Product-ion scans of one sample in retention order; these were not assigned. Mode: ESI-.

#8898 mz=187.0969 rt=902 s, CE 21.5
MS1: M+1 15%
187.097 100
125.096 45
159.893 14
143.898 9
158.892 9
142.897 7
169.086 3
99.925 3
126.099 3
125.060 2
143.106 2
143.070 2
113.924 2
116.927 2
122.150 1
59.012 1

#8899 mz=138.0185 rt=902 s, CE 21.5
138.018 100
108.020 8
111.007 4
106.123 3
75.909 3
130.047 3
79.960 3

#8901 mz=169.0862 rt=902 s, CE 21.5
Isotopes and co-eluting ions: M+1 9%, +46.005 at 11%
125.096 100
169.086 42
71.049 9
125.059 9
97.064 6
81.109 4
113.838 4
109.958 4
144.965 4
73.901 4
154.908 4
157.079 4
102.127 4

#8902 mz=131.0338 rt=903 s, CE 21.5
113.925 100
87.044 47
99.924 36
131.034 26
85.064 17
113.023 8
62.907 8

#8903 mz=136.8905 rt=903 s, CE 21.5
136.891 100
93.033 28
64.951 3

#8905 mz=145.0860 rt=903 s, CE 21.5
115.919 100
100.932 47
116.920 10
99.924 7
101.059 7
83.049 6
101.933 6
145.086 5
116.927 4

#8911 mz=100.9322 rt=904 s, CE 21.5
100.932 100
86.051 1

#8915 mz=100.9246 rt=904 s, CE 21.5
100.932 100
99.924 36
100.925 33
100.902 1
100.966 1

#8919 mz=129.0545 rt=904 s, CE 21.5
85.028 100
99.924 80
101.023 47
129.055 45
125.135 27
75.885 26

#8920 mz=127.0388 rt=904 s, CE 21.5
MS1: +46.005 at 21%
83.049 100
86.955 31
74.877 28
81.902 28
117.836 28

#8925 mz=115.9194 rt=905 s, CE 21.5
115.919 100
99.924 11

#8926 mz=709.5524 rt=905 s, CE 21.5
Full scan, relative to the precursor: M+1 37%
288.293 100
709.552 47
241.217 33
438.262 8

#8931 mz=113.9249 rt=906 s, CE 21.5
113.925 100
68.994 57
69.998 57
97.930 13

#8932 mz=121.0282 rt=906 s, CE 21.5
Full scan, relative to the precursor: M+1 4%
121.028 100
70.797 6
94.028 4
70.801 3
52.854 1

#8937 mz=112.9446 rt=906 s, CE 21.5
68.994 100

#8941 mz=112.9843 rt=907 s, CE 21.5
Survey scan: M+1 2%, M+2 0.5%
68.994 100
112.984 10

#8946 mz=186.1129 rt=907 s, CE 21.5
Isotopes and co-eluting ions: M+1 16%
186.113 100
125.096 66
158.893 15
142.897 8
169.086 4
142.094 3
110.960 3
107.134 3
125.873 2

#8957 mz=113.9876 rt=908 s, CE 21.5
68.994 100
69.998 93
97.930 23
113.988 19

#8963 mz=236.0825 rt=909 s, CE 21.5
178.040 100
176.024 67
236.083 24
91.930 19
174.009 17
103.919 17
135.992 9
145.930 8
130.830 7
120.101 6

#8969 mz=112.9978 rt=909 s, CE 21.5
68.994 100

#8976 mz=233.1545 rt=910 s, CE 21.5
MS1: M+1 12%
233.154 100
188.941 2
83.049 2
159.065 2
130.837 1
118.927 1
97.064 1
186.897 1

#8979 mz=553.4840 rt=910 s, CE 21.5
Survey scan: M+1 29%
70.147 100
70.151 40
288.735 18
157.678 17
99.794 16
96.198 15
124.497 14
118.858 14
108.290 13

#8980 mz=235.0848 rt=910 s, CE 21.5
145.016 100
90.932 93
146.959 58
106.927 45
102.932 43
173.011 41
128.984 39
92.009 23
109.000 22

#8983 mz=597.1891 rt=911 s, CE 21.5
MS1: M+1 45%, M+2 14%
158.975 100
115.919 43
100.932 18
112.984 15
349.798 4

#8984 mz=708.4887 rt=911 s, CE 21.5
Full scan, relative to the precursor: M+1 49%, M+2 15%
158.974 100
115.920 38
287.286 18
100.932 16
241.218 5
288.292 5
304.271 4
602.458 4
459.493 3
211.827 3
61.083 3

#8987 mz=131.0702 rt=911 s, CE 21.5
113.925 100
87.044 40
99.924 33
131.070 22
85.064 15
98.937 5

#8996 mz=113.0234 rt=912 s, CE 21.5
68.994 100

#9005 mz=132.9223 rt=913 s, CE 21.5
115.919 100
132.922 20
100.932 9
116.919 4

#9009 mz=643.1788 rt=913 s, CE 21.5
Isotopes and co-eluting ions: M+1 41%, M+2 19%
158.974 100
115.919 44
100.932 18

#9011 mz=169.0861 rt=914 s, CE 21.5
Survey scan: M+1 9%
125.096 100
169.086 44
125.060 12
97.064 9
71.049 8
109.146 4
65.950 3
95.034 3

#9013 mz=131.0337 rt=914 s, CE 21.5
113.925 100
87.044 39
99.924 33
131.034 28
85.064 14
98.938 13
59.968 6
126.892 5
80.076 5

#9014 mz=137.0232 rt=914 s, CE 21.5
137.023 100
93.033 91
114.059 13
116.913 12

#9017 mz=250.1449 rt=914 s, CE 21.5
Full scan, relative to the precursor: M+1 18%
250.145 100
78.890 3
103.919 3
204.980 3
98.086 3

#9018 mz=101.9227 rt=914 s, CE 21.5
99.924 100
101.923 62

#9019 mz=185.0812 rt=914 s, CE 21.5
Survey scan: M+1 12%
141.091 100
156.894 98
140.899 83
185.081 73
125.096 32
123.080 21
97.064 10
164.195 9

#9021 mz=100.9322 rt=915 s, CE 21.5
100.932 100
100.925 33
99.924 33
101.023 1
100.898 1

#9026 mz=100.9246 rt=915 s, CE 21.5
100.932 100
100.925 36
99.924 33
100.903 1
100.895 1
100.966 1

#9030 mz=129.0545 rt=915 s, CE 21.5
85.028 100
99.924 66
129.054 40
101.023 34

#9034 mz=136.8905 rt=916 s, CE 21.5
136.891 100
93.033 31
69.884 4
64.898 3

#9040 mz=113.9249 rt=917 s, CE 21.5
113.925 100
68.994 59
69.998 51
97.930 10

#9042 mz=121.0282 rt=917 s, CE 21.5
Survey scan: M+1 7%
121.028 100
94.028 2
68.999 2
91.998 2

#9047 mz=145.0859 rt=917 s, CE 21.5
115.919 100
100.932 55
116.919 10
99.924 7
83.049 6
101.059 6
101.932 5
116.927 5
145.086 4

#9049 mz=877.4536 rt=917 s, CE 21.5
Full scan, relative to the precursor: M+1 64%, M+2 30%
569.217 100
785.441 65
579.200 41
525.225 37
535.212 15
541.222 12
466.295 10
270.966 10
523.216 10
877.446 9
467.293 7
699.654 6
639.290 6
467.190 5
288.975 5
260.864 5
247.119 5
417.218 5

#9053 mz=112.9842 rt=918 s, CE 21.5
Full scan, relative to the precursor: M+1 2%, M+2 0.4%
68.994 100
112.984 10

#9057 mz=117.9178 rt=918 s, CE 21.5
99.924 100
117.918 42
100.924 14
101.922 4

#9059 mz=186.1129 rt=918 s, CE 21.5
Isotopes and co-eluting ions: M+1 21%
186.113 100
125.096 66
158.892 14
142.897 8
169.085 4
178.108 3
119.066 2
142.095 2

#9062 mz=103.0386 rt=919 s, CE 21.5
57.033 100
70.900 45
103.039 37
59.049 21
100.924 21

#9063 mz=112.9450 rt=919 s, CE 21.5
68.994 100

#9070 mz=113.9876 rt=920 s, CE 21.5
68.994 100
69.998 85
97.930 21
113.988 14
59.049 5
54.064 3

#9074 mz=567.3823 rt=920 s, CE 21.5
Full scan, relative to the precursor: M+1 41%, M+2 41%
567.382 100
521.341 12
63.044 5
225.068 3
279.223 1
248.831 1
504.805 1
73.968 1

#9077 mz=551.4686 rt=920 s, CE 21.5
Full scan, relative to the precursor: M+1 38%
112.984 100
68.994 33
393.357 27
370.912 27
172.972 27
416.723 26
74.102 24

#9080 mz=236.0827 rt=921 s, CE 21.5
176.024 100
178.040 92
174.009 28
91.930 23
103.919 16
236.085 14
205.073 10
70.916 8

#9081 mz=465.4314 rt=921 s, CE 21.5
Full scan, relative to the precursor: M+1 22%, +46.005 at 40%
465.431 100
71.054 5
71.058 2
448.495 2
140.030 2
79.067 2
152.047 1
145.927 1
109.883 1

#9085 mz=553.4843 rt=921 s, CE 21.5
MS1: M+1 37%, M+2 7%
70.165 100
525.491 21
283.695 11
63.507 10
316.496 10
66.356 9
106.042 9
135.233 9
69.612 9

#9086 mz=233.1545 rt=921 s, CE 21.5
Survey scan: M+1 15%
233.154 100
188.941 1
159.065 1
83.049 1
97.064 1

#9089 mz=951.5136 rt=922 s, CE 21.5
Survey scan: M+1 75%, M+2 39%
951.513 100
555.188 16
905.511 9
626.201 3
627.215 2
554.180 2
784.617 1
291.707 1
329.940 1
417.443 1
308.795 1
457.465 1
356.861 1
97.995 1
90.120 1
85.095 1

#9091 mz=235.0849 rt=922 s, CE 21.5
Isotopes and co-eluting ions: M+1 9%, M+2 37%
145.016 100
90.932 64
146.959 46
173.011 37
128.984 29
106.927 27
89.924 23
103.919 22
61.020 20
102.932 20

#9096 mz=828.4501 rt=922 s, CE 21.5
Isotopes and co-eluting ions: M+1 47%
828.449 100
768.404 24
768.548 11
279.234 9
810.439 9
196.895 5
281.247 5
92.052 5
269.250 5
277.218 5
551.436 4
445.090 4
97.917 4

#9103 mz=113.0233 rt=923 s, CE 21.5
68.994 100

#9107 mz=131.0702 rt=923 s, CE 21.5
113.925 100
87.044 76
99.924 53
131.070 49
85.064 24
69.033 9

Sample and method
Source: Solanum lycopersicum
Acquired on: Thermo Q Exactive Plus Orbitrap
This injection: treatment: hypoxia (48 h waterlogging); material: roots; strain: Moneymaker; extract: isopropanol/chloroform/methanol lipid extraction; method: C30 reversed phase, negative mode
Title: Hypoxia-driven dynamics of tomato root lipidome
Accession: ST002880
